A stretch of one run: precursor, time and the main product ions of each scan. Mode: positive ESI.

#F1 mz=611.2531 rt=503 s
TOP at m/z 555.1611, 344.1754.
HIGH at m/z 593.2313, 556.1609, 496.1477, 404.1969, 387.1922, 386.1838, 371.1596, 337.1071.

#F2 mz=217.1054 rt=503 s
TOP at m/z 217.1028.
HIGH at m/z 197.0101, 178.9986, 160.9921, 105.0332.
MID at m/z 215.0244, 204.0562, 177.0037, 174.1321, 115.0371.

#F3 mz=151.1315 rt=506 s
TOP at m/z 135.1044.
HIGH at m/z 151.1308, 134.0962.
MID at m/z 136.1077, 122.0993, 120.0802.

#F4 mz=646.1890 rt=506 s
TOP at m/z 644.0093.
MID at m/z 646.1852, 644.0836, 603.1550, 569.9276, 524.5136, 505.8405, 345.2002, 192.1141, 155.0967.

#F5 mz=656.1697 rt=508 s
TOP at m/z 617.1780, 616.1754.
HIGH at m/z 557.1619.
MID at m/z 618.1782, 615.1693, 614.1814, 558.1622, 555.1655, 406.8325, 135.0084.

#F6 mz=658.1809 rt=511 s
TOP at m/z 617.1803, 616.1749.
HIGH at m/z 557.1617.
MID at m/z 634.1713, 618.1827, 617.0364, 614.1702, 559.1684, 558.1556, 363.1996.

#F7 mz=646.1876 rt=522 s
TOP at m/z 644.0121.
MID at m/z 646.1912, 615.1616, 603.1611, 561.9077, 511.0596, 473.3468, 375.0023, 343.2359, 303.1516.

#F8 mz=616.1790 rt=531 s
TOP at m/z 616.1752, 557.1644.
HIGH at m/z 558.1681.
MID at m/z 614.1869, 601.1472, 559.1685, 498.1532.
LOW at m/z 543.1404.

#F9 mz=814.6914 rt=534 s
TOP at m/z 184.0733.
HIGH at m/z 150.9828.
MID at m/z 701.8783, 688.4142, 681.5285, 543.1447, 399.2692, 356.1792, 313.9673, 166.1194.

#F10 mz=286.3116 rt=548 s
TOP at m/z 286.3091.
MID at m/z 263.0027, 247.1440, 234.1021, 191.9790, 184.0709, 180.0271, 173.9772, 156.9786, 137.1326.

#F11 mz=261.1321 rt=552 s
TOP at m/z 261.1298.
HIGH at m/z 259.2836, 242.2440, 233.1105, 203.1418, 149.1130, 131.0034, 119.0590.
MID at m/z 213.0863, 211.0229.

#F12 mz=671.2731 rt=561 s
TOP at m/z 630.1920.
HIGH at m/z 653.2623, 631.1940, 609.9601, 480.2098, 404.1581.
MID at m/z 572.1839, 571.1702, 418.8824, 226.9470.

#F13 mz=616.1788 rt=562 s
TOP at m/z 616.1768, 557.1594.
HIGH at m/z 558.1655.
MID at m/z 614.3819, 608.1428, 557.0870, 522.8420, 499.1515, 436.9793, 385.2610.

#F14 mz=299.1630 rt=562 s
TOP at m/z 299.1597.
HIGH at m/z 259.2816, 257.2421.
MID at m/z 286.1341, 239.2399, 232.9293, 200.1208, 193.0033, 180.9485, 158.9747.

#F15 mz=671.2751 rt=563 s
TOP at m/z 630.1901.
HIGH at m/z 669.4141, 653.2526, 631.1893, 628.1967, 480.2120.
MID at m/z 558.1866, 557.1547, 505.1870, 465.1937.

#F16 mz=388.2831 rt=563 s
TOP at m/z 388.2809.
MID at m/z 370.2500, 356.1866, 310.9875, 298.9353, 269.0672, 255.0816, 251.9382, 149.0206, 137.0999.

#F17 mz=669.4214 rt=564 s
TOP at m/z 669.4148, 630.1876.
HIGH at m/z 653.2582, 632.2129, 631.1921, 572.1888, 571.1799, 465.1881, 343.1288.
MID at m/z 450.1570.

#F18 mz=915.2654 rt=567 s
TOP at m/z 294.2406.
HIGH at m/z 644.0152, 295.2426.
MID at m/z 645.0056, 616.1774, 296.2473.

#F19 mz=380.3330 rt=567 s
TOP at m/z 380.3295.
HIGH at m/z 309.2439.
MID at m/z 310.2471, 308.2363.
LOW at m/z 353.0759, 349.0042, 311.2500, 295.9628, 280.0765, 199.1506.

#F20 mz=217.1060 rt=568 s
TOP at m/z 217.1030.
MID at m/z 215.1304, 197.0945, 193.0032, 186.1259, 185.1254, 154.9628, 146.9989, 146.0546, 97.9886.

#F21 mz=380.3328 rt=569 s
TOP at m/z 380.3306.
HIGH at m/z 309.2428.
MID at m/z 361.2413, 341.2279, 310.2482, 285.1049, 266.9029, 237.1110, 201.9918, 155.0794.

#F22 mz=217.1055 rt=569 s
TOP at m/z 217.1049.
HIGH at m/z 195.1326, 177.0049.
MID at m/z 215.0838, 181.0539, 174.9972, 170.0671, 149.0085, 147.0979, 136.9695.

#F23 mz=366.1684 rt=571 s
TOP at m/z 199.1809.
HIGH at m/z 237.0165, 200.1848, 194.0081.
MID at m/z 366.1675, 354.8621, 239.0117, 144.1177, 143.1181, 130.1578.

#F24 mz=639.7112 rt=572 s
TOP at m/z 639.7045.
HIGH at m/z 637.6998, 610.0240, 571.3203, 512.9552, 505.0752, 355.2244, 333.2220, 221.1422, 168.1055.

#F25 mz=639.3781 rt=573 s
TOP at m/z 639.3729.
HIGH at m/z 637.6968, 615.3135, 610.0208, 399.2610, 365.1300, 232.1360, 155.1041, 133.0914.
MID at m/z 556.6360.

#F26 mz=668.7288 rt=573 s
TOP at m/z 668.7287, 630.1956, 366.1400, 365.1321.
HIGH at m/z 645.3870, 644.0070, 631.2023, 580.3749, 462.2371, 247.2034.

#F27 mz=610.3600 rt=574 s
TOP at m/z 610.3576.
HIGH at m/z 580.6747, 485.2608, 366.1370, 365.1351, 254.1479, 221.1442, 179.0323, 146.0957, 124.0836.

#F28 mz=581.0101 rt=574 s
TOP at m/z 581.0059, 146.0955.
HIGH at m/z 579.0084, 365.1335, 324.1981, 243.1585, 242.2904, 221.1413, 199.1226, 135.0014.

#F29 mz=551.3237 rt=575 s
TOP at m/z 551.3174.
HIGH at m/z 544.3233, 495.5846, 461.2536, 407.2138, 199.1262, 191.1553, 181.9332, 177.1113, 102.0748.

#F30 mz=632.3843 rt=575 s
TOP at m/z 630.1926, 610.3550.
HIGH at m/z 630.6834, 629.6497, 629.3359, 610.6861, 610.0249, 571.1778, 557.1609, 365.1299.

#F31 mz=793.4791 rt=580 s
TOP at m/z 793.4720.
HIGH at m/z 790.9910.
MID at m/z 791.5113, 791.4907, 750.4379, 749.9800, 673.3494, 667.9841, 291.2332, 226.1263.

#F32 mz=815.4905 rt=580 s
TOP at m/z 815.4868, 184.0727.
HIGH at m/z 813.6837, 772.4832.
MID at m/z 812.4753, 616.1823, 530.1255, 291.2400, 210.1189, 102.0668.

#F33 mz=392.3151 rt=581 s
TOP at m/z 392.3093.
MID at m/z 374.2664, 353.2144, 317.0917, 269.9352, 269.0661, 248.0678, 224.0690, 184.0817, 144.9312.

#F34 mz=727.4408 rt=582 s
TOP at m/z 727.4337.
HIGH at m/z 683.9128, 389.2796, 388.2805, 366.1409, 177.1096, 133.0830.
MID at m/z 724.9705, 703.0489, 699.0547.

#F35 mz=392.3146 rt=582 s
TOP at m/z 392.3151.
HIGH at m/z 370.7556, 348.6733, 340.9939, 338.1590, 246.9187, 191.0259, 165.9783, 121.0979, 97.9689.

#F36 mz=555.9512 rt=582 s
TOP at m/z 555.9509.
HIGH at m/z 536.9794, 522.3079, 521.9736, 323.8720, 220.1302, 177.1162.
MID at m/z 536.6442, 240.1267, 135.0014.

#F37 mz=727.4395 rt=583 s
TOP at m/z 727.4360.
HIGH at m/z 683.9026, 683.4118, 610.6976, 395.3339, 388.2815, 133.0867.
MID at m/z 703.0458, 342.0826, 155.1016.

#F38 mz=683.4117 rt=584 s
TOP at m/z 683.4049.
HIGH at m/z 341.2065.
MID at m/z 680.9247, 620.8957, 556.2887, 419.7422, 366.1388, 365.1400, 124.0770, 102.0688.

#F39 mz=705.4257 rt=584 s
TOP at m/z 705.4204.
HIGH at m/z 702.9277, 662.3995, 644.0042, 365.1374.
MID at m/z 702.6903, 668.8330, 651.8647, 385.2611, 366.1366.

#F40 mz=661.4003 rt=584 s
TOP at m/z 661.3926, 362.9129.
HIGH at m/z 659.0079, 617.1809, 380.9279, 364.9161.
MID at m/z 365.1303, 363.9134, 341.2146, 309.1967.

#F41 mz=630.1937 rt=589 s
TOP at m/z 630.1926.
HIGH at m/z 595.6778, 589.6459, 571.1780, 557.1551, 498.1531, 337.2046, 327.2317, 298.1719.
MID at m/z 595.3566.

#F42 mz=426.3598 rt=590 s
TOP at m/z 426.3589.
MID at m/z 393.1725, 368.2881, 367.2805, 355.2173, 348.6772, 341.2035, 337.2017, 310.2019, 144.1010.

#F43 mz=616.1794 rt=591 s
TOP at m/z 616.1775, 557.1581.
HIGH at m/z 614.1802, 558.1635.
MID at m/z 560.1442, 499.1600, 498.1450, 249.1471, 243.1429, 228.7975.

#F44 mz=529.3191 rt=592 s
TOP at m/z 529.3121.
HIGH at m/z 526.6089, 512.3016, 497.4292, 393.9303, 333.9489, 249.1063, 239.1593, 175.0971, 102.0688.

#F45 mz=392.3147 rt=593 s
TOP at m/z 392.3133.
HIGH at m/z 390.2934.
MID at m/z 390.1906, 378.8658, 370.7555, 349.0078, 348.0121, 342.1414, 338.0016, 331.1724.

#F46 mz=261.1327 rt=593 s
TOP at m/z 261.1291.
HIGH at m/z 222.1871, 203.1426, 129.0607.
MID at m/z 231.0971, 210.1188, 189.1053, 141.1301, 131.0010, 109.1004.

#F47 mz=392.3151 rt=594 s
TOP at m/z 392.3124.
HIGH at m/z 390.2926.
MID at m/z 378.1263, 372.7701, 363.2714, 362.7102, 353.1544, 301.1311, 269.0725, 255.8895.

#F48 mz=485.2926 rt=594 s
TOP at m/z 485.2903.
HIGH at m/z 384.7650, 139.0760, 134.0965.
MID at m/z 482.2862, 465.3787, 420.1826, 342.3182, 341.3009, 166.9846.

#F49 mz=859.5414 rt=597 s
TOP at m/z 859.5386.
HIGH at m/z 268.9583.
MID at m/z 784.3020, 780.4666, 760.3764, 644.0277, 488.2090, 487.7298, 434.9639, 144.9311.

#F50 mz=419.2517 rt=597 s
TOP at m/z 419.2488.
HIGH at m/z 409.2202, 395.0253, 292.0046, 204.0362, 167.0260, 134.9991.
MID at m/z 387.0678, 269.9809, 127.0407.

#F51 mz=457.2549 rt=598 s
TOP at m/z 457.2509.
HIGH at m/z 286.1431, 285.1361, 236.1638, 221.1757.
MID at m/z 434.2006, 392.3244, 346.8771, 178.1241, 164.0979.

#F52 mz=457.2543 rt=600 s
TOP at m/z 457.2516.
HIGH at m/z 285.1368, 237.1647, 236.1636, 221.1738, 178.1201, 136.0765.
MID at m/z 389.2675, 369.1708, 139.1324.

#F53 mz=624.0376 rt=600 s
TOP at m/z 622.0303.
MID at m/z 558.0151, 540.0042, 477.9895, 475.9920, 393.9714, 331.9556.

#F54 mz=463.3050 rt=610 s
TOP at m/z 463.3011.
MID at m/z 377.1918, 337.1588.
LOW at m/z 338.1607, 323.2276, 292.9882, 215.0895, 201.0732, 135.0014, 111.0425.

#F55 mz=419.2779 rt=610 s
TOP at m/z 419.2770.
MID at m/z 382.2084, 367.2613, 366.9829, 333.1624, 294.1475, 157.0433, 156.1368, 127.0359, 125.0009.

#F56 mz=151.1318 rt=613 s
TOP at m/z 135.1043.
HIGH at m/z 151.1311, 134.0974.
MID at m/z 136.1078, 120.0814.

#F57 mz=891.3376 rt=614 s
TOP at m/z 622.0267.
HIGH at m/z 270.3138.
MID at m/z 847.0743, 623.0266, 622.5923, 540.0116, 364.1479, 363.1498, 280.8362, 271.3211.

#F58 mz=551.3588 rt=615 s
TOP at m/z 551.3535.
HIGH at m/z 521.9683, 184.0725, 125.0018.
MID at m/z 463.2686, 391.0716, 331.9623, 262.1381, 226.9498, 173.1039.

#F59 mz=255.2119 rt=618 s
TOP at m/z 185.1347, 173.1327.
HIGH at m/z 234.1140, 174.1356, 149.0132, 132.0897, 131.0861.
MID at m/z 228.9780, 225.1163, 194.1050.

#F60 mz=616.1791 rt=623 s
TOP at m/z 616.1741, 557.1671.
HIGH at m/z 614.1861, 558.1586, 498.1601.
MID at m/z 601.6718, 559.6968, 555.1625, 538.0082, 499.1617.

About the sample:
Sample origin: Streptococcus parasanguinis
Acquired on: maXis
Material: biofilm extract
Title: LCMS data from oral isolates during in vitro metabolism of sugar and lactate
